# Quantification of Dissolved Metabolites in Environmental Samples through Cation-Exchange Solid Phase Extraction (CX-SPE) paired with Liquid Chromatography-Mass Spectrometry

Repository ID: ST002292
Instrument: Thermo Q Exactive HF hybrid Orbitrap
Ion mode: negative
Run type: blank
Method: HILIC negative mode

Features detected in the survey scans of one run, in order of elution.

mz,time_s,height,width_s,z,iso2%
164.082,280,8.9e4,20,-,-
158.046,280,8.8e4,19,-,-
193.494,280,7.9e4,31,-,-
188.094,280,7.6e4,20,-,-
142.040,280,7.5e4,12,-,-
204.089,280,7.4e4,26,-,-
135.030,280,7.2e4,12,-,-
227.105,280,7.0e4,11,-,-
137.046,280,6.6e4,15,-,-
237.090,280,6.2e4,20,-,-
117.020,280,6.2e4,9,-,-
252.101,280,5.4e4,13,-,-
176.083,280,5.3e4,24,-,-
230.105,280,5.0e4,19,-,-
205.007,280,5.0e4,20,-,-
93.045,280,5.0e4,22,-,-
275.093,280,4.6e4,39,-,-
193.073,280,4.1e4,20,-,-
160.051,281,1.4e5,21,-,-
174.078,281,1.4e5,18,-,-
146.035,281,1.2e5,19,-,-
79.029,281,9.9e4,21,-,-
155.035,281,8.4e4,13,-,-
95.060,281,7.7e4,8,-,-
211.074,281,7.3e4,21,-,-
243.100,281,7.2e4,13,-,-
182.047,281,5.8e4,11,-,-
61.996,282,2.5e5,6,-,-
229.993,282,4.9e4,30,-,-
170.101,282,4.4e4,62,-,-
99.019,283,2.2e5,19,-,-
174.954,283,7.9e4,103,-,-
76.003,283,6.5e4,20,-,-
94.004,283,6.2e4,13,-,-
150.030,283,5.8e4,21,-,-
121.059,283,4.5e4,12,-,-
69.008,284,1.3e5,20,-,-
166.014,284,4.3e4,9,-,-
326.188,284,4.1e4,51,-,-
124.051,285,3.2e5,17,-,-
246.058,285,3.0e5,299,-,-
123.067,285,2.4e5,8,-,-
121.040,285,1.7e5,17,-,-
167.053,285,1.6e5,37,-,-
104.024,285,1.3e5,17,-,-
109.051,285,1.0e5,17,-,-
138.030,285,5.9e4,26,-,-
176.057,285,5.4e4,25,-,-
199.007,285,5.0e4,55,-,-
78.973,285,4.9e4,25,-,-
179.057,285,4.6e4,9,-,-
235.098,285,4.6e4,29,-,-
203.489,285,4.4e4,21,-,-
336.328,285,2.9e5,252,-,-
108.056,285,2.5e5,16,-,-
108.019,285,2.3e5,20,-,-
65.997,285,2.2e5,17,-,-
85.040,285,1.1e5,18,-,-
84.019,285,1.0e5,9,-,-
165.078,285,8.7e4,18,-,-
61.036,285,6.6e4,15,-,-
218.105,285,6.2e4,18,-,-
61.116,286,1.8e5,14,-,-
210.932,286,1.0e5,80,-,-
261.097,286,8.8e4,34,-,-
286.913,286,7.9e4,102,-,-
212.878,286,6.5e4,12,-,-
181.025,286,4.6e4,23,-,-
79.956,287,1.7e5,13,-,-
161.046,288,2.4e5,4,-,-
188.990,288,9.2e4,11,-,-
212.019,288,6.7e4,19,-,-
269.042,288,6.5e4,13,-,-
117.019,288,5.4e4,14,-,-
122.035,289,3.3e5,8,-,-
138.067,289,2.4e5,17,-,-
162.078,289,2.3e5,5,-,-
97.040,289,1.9e5,17,-,-
113.035,289,1.0e5,19,-,-
201.078,289,1.0e5,5,-,-
162.030,289,9.8e4,15,-,-
110.043,289,9.8e4,9,-,-
151.062,289,9.4e4,17,-,-
84.044,289,8.2e4,19,-,-
122.071,289,7.6e4,17,-,-
164.046,289,7.4e4,18,-,-
115.029,289,7.2e4,18,-,-
139.051,289,6.7e4,18,-,-
233.155,289,6.6e4,21,-,-
140.046,289,6.3e4,24,-,-
146.055,289,6.1e4,24,-,-
187.073,289,5.7e4,23,-,-
191.057,289,5.7e4,19,-,-
112.039,289,4.6e4,23,-,-
61.002,290,2.7e5,5,-,-
161.083,290,1.4e5,8,-,-
225.090,290,1.1e5,19,-,-
228.089,290,9.7e4,18,-,-
124.001,290,5.1e4,19,-,-
158.035,290,4.7e4,10,-,-
205.051,290,4.2e4,113,-,-
79.956,291,1.9e5,38,-,-
122.024,291,4.3e4,47,-,-
212.134,292,5.3e4,14,-,-
94.997,294,4.9e4,69,-,-
178.054,295,5.6e4,19,-,-
156.989,295,4.8e4,13,-,-
61.027,296,6.6e4,8,-,-
313.932,297,1.4e5,12,-,-
134.046,297,5.4e4,7,-,-
265.158,297,4.6e4,4,-,-
236.953,299,5.3e4,6,-,-
157.086,300,5.2e4,8,-,-
157.012,300,4.4e4,50,-,-
110.939,300,4.2e4,7,-,-
251.032,301,1.5e5,23,-,-
228.205,301,5.0e4,83,-,-
61.005,301,4.3e4,10,-,-
125.899,301,4.1e4,11,-,-
284.268,302,3.2e5,286,-,-
140.985,302,5.0e4,41,-,-
62.114,303,1.3e5,7,-,-
101.023,303,7.2e4,15,-,-
221.155,303,5.4e4,59,-,-
93.008,304,3.3e5,5,-,-
89.013,304,1.9e5,15,-,-
420.171,304,4.7e4,43,-,-
223.872,305,7.4e4,16,-,-
101.980,306,6.3e4,18,-,-
61.010,306,4.9e4,7,-,-
297.154,307,9.6e4,33,-,-
221.875,307,9.5e4,15,-,-
212.131,307,8.3e4,62,-,-
144.975,307,8.2e4,7,-,-
281.249,307,6.2e4,51,-,-
162.067,308,2.1e5,10,-,-
134.072,308,2.0e5,5,-,-
161.083,308,1.5e5,6,-,-
98.035,308,8.8e4,9,-,-
326.188,308,4.8e4,6,-,-
112.998,309,8.8e4,13,-,-
126.904,309,6.7e4,18,-,-
186.078,311,2.6e5,17,-,-
90.009,311,2.1e5,16,-,-
515.175,311,1.7e5,9,-,-
274.081,311,1.4e5,10,-,-
161.046,311,1.2e5,8,-,-
210.079,311,1.2e5,16,-,-
62.033,311,1.1e5,13,-,-
227.165,311,1.0e5,8,-,-
119.024,311,1.0e5,8,-,-
61.036,311,8.4e4,41,-,-
358.055,311,7.9e4,8,-,-
204.089,311,6.8e4,14,-,-
148.970,311,5.3e4,22,-,-
61.116,313,1.8e5,23,-,-
231.944,313,8.4e4,13,-,-
61.027,313,7.4e4,46,-,-
115.920,313,6.6e4,6,-,-
250.892,313,2.2e5,12,-,-
183.037,313,1.9e5,13,-,-
304.087,313,1.7e5,9,-,-
161.913,313,1.4e5,15,-,-
148.113,313,6.4e4,34,-,-
196.025,313,6.2e4,16,-,-
227.162,314,1.1e5,13,-,-
61.001,315,2.9e5,8,-,-
174.495,315,1.1e5,8,-,-
215.997,315,8.9e4,17,-,-
88.003,315,5.9e4,13,-,-
233.155,316,6.3e4,74,-,-
222.064,316,5.5e4,7,-,-
201.510,317,8.9e4,24,-,-
61.017,318,1.5e5,25,-,-
313.932,318,1.5e5,5,-,-
174.067,318,8.2e4,5,-,-
201.069,318,7.6e4,5,-,-
444.200,318,6.1e4,10,-,-
149.083,318,4.9e4,7,-,-
78.973,318,4.5e4,28,-,-
118.040,319,3.0e5,7,-,-
122.035,319,2.4e5,15,-,-
107.024,319,1.7e5,9,-,-
177.078,319,1.7e5,6,-,-
146.072,319,1.7e5,6,-,-
123.067,319,1.5e5,7,-,-
390.176,319,1.5e5,12,1,-
160.051,319,1.0e5,6,-,-
104.024,319,9.0e4,6,-,-
107.037,319,7.3e4,15,-,-
199.074,319,6.3e4,8,-,-
125.899,319,5.4e4,6,-,-
93.045,319,5.0e4,5,-,-
139.051,319,4.7e4,39,-,-
82.029,320,2.9e5,21,-,-
212.131,320,6.4e4,6,-,-
230.105,320,5.6e4,19,-,-
148.070,320,5.1e4,15,-,-
93.017,320,4.9e4,29,-,-
190.002,321,2.3e5,19,2,-
149.076,321,8.3e4,13,-,-
136.103,321,6.8e4,13,-,-
114.068,321,5.2e4,14,-,-
61.008,322,4.1e4,25,-,-
82.960,323,4.4e4,17,-,-
141.001,324,1.3e5,10,-,-
171.102,324,7.0e4,81,-,-
205.051,324,4.3e4,14,-,-
229.145,324,4.2e4,16,-,-
61.001,325,3.2e5,8,-,-
172.121,325,8.7e4,17,-,-
165.041,326,5.3e4,39,-,-
208.042,326,4.2e4,29,-,-
139.937,326,4.1e4,35,-,-
117.055,328,1.1e5,21,-,-
61.004,328,6.3e4,17,-,-
175.062,329,2.4e5,9,-,-
172.062,329,2.2e5,9,-,-
144.056,329,2.1e5,8,-,-
122.035,329,2.1e5,9,-,-
167.053,329,1.3e5,16,-,-
216.089,329,1.3e5,8,-,-
200.094,329,1.2e5,12,-,-
133.040,329,1.1e5,8,-,-
201.078,329,1.1e5,10,-,-
165.078,329,9.3e4,19,-,-
152.046,329,7.8e4,12,-,-
188.057,329,7.5e4,7,-,-
191.094,329,7.4e4,10,-,-
176.057,329,6.9e4,6,-,-
122.072,329,6.9e4,8,-,-
326.188,329,6.3e4,29,-,-
117.045,329,5.5e4,30,-,-
199.062,329,4.9e4,8,-,-
269.104,329,4.8e4,28,-,-
226.073,329,4.5e4,14,-,-
94.004,329,4.5e4,13,-,-
179.057,329,4.5e4,31,-,-
197.083,329,4.3e4,25,-,-
135.056,330,9.7e4,9,-,-
201.089,330,5.7e4,8,-,-
257.240,330,4.7e4,80,-,-
193.073,330,4.4e4,7,-,-
182.046,330,4.2e4,13,-,-
187.007,330,3.2e5,14,-,-
183.008,331,1.6e5,22,-,-
161.046,331,1.1e5,19,-,-
147.067,332,3.2e5,11,-,-
116.024,332,1.7e5,10,-,-
174.078,332,1.2e5,4,-,-
156.056,332,1.2e5,5,-,-
119.061,332,1.2e5,18,-,-
161.083,332,1.2e5,11,-,-
146.035,332,1.2e5,10,-,-
183.067,332,1.0e5,15,-,-
142.040,332,9.2e4,5,-,-
188.094,332,8.6e4,11,-,-
228.089,332,7.9e4,11,-,-
92.033,332,7.0e4,40,-,-
164.082,332,6.8e4,19,-,-
169.053,332,6.7e4,8,-,-
108.039,332,6.1e4,41,-,-
61.005,332,5.1e4,6,-,-
252.101,332,5.0e4,8,-,-
173.025,333,4.6e4,3,-,-
161.035,335,1.8e5,31,-,-
212.133,335,6.9e4,47,-,-
226.010,335,4.6e4,88,-,-
167.053,337,1.3e5,19,-,-
112.039,337,4.8e4,14,-,-
134.020,337,4.2e4,17,-,-
194.004,338,1.0e5,27,-,-
212.018,338,7.4e4,47,-,-
265.149,339,6.9e4,71,-,-
237.090,339,6.5e4,41,-,-
154.014,340,6.8e4,21,-,-
285.271,341,4.4e4,39,-,-
198.954,341,4.2e4,28,-,-
115.050,343,4.2e4,9,-,-
122.035,344,3.3e5,5,-,-
124.051,344,3.1e5,26,-,-
111.055,344,2.6e5,17,-,-
66.009,344,2.4e5,6,-,-
123.067,344,2.4e5,5,-,-
96.056,344,2.3e5,15,-,-
138.067,344,2.2e5,6,-,-
108.056,344,2.2e5,5,-,-
135.067,344,2.2e5,5,-,-
198.079,344,2.0e5,4,-,-
134.072,344,1.9e5,5,-,-
93.008,344,1.9e5,5,-,-
189.078,344,1.9e5,5,-,-
108.019,344,1.8e5,8,-,-
149.046,344,1.7e5,4,-,-
89.013,344,1.2e5,5,-,-
133.040,344,1.2e5,5,-,-
104.024,344,1.2e5,8,-,-
160.062,344,1.2e5,10,-,-
161.083,344,1.1e5,15,-,-
174.078,344,1.1e5,36,-,-
79.029,344,1.1e5,9,-,-
76.987,344,1.0e5,13,-,-
94.040,344,9.1e4,13,-,-
148.062,344,8.8e4,13,-,-
84.019,344,8.3e4,14,-,-
134.059,344,8.0e4,16,-,-
98.035,344,8.0e4,7,-,-
151.062,344,6.6e4,23,-,-
137.046,344,6.0e4,10,-,-
76.003,344,5.9e4,6,-,-
211.074,344,5.6e4,29,-,-
123.019,344,5.4e4,12,-,-
147.056,344,5.3e4,14,-,-
117.020,344,5.2e4,19,-,-
155.035,344,5.2e4,29,-,-
146.046,344,4.8e4,11,-,-
147.031,344,4.7e4,36,-,-
176.057,344,4.6e4,14,-,-
178.062,344,4.4e4,25,-,-
94.004,344,4.3e4,14,-,-
84.044,345,5.9e4,29,-,-
138.030,345,4.9e4,20,-,-
61.996,346,2.6e5,9,-,-
281.249,346,7.4e4,37,-,-
225.077,346,5.4e4,42,-,-
158.126,346,5.1e4,39,-,-
110.024,348,1.1e5,130,-,-
225.090,348,1.0e5,21,-,-
328.156,348,7.5e4,46,-,-
202.991,348,6.5e4,32,-,-
158.072,348,6.5e4,55,-,-
188.057,348,6.0e4,20,-,-
193.073,348,5.3e4,17,-,-
170.046,348,5.1e4,7,-,-
146.035,349,9.6e4,21,-,-
203.093,349,6.1e4,42,-,-
157.012,349,4.1e4,37,-,-
250.145,349,4.1e4,37,-,-
337.332,349,6.4e4,70,-,-
61.027,349,6.1e4,21,-,-
185.154,349,4.6e4,101,-,-
61.002,350,2.3e5,4,-,-
61.017,350,7.5e4,16,-,-
258.922,350,6.2e4,76,-,-
187.098,350,5.2e4,84,-,-
379.139,350,4.5e4,27,-,-
168.495,351,1.8e5,22,-,-
185.082,351,1.1e5,44,-,-
144.056,352,1.5e5,11,-,-
167.053,353,1.3e5,20,-,-
221.155,353,5.7e4,31,-,-
94.996,354,4.5e4,95,-,-
79.956,355,2.0e5,32,-,-
146.500,355,8.4e4,23,-,-
61.027,355,6.6e4,14,-,-
115.029,355,6.2e4,18,-,-
113.060,355,4.7e4,127,-,-
94.997,355,4.4e4,55,-,-
269.104,356,4.4e4,10,-,-
168.030,357,4.4e4,58,-,-
61.996,358,3.1e5,6,-,-
191.009,359,1.0e5,34,-,-
71.013,359,7.0e4,56,-,-
131.036,360,2.9e5,9,-,-
224.093,360,6.5e4,31,-,-
227.105,360,5.6e4,29,-,-
150.030,360,4.7e4,25,-,-
212.130,361,5.8e4,13,-,-
243.100,361,5.6e4,24,-,-
94.991,362,8.5e4,7,-,-
91.039,362,6.5e4,27,-,-
134.972,362,4.6e4,45,-,-
138.067,363,2.0e5,8,-,-
177.078,363,2.0e5,8,-,-
162.078,363,1.8e5,8,-,-
123.067,363,1.6e5,7,-,-
116.024,363,1.5e5,8,-,-
61.116,363,1.5e5,17,-,-
69.008,363,1.5e5,7,-,-
108.019,363,1.4e5,6,-,-
190.073,363,1.3e5,7,-,-
135.056,363,1.2e5,14,-,-
160.062,363,1.1e5,11,-,-
104.024,363,1.1e5,5,-,-
107.060,363,8.9e4,12,-,-
79.029,363,8.9e4,4,-,-
76.987,363,8.5e4,17,-,-
135.030,363,8.2e4,8,-,-
138.030,363,5.6e4,43,-,-
146.046,363,5.0e4,13,-,-
229.084,363,4.4e4,27,-,-
147.030,363,4.4e4,6,-,-
172.070,363,4.3e4,7,-,-
227.158,363,4.1e4,16,-,-
141.001,364,1.3e5,33,-,-
132.867,364,1.0e5,94,-,-
225.077,364,5.0e4,37,-,-
101.023,365,1.0e5,68,-,-
167.002,365,5.2e4,16,-,-
110.939,365,4.6e4,56,-,-
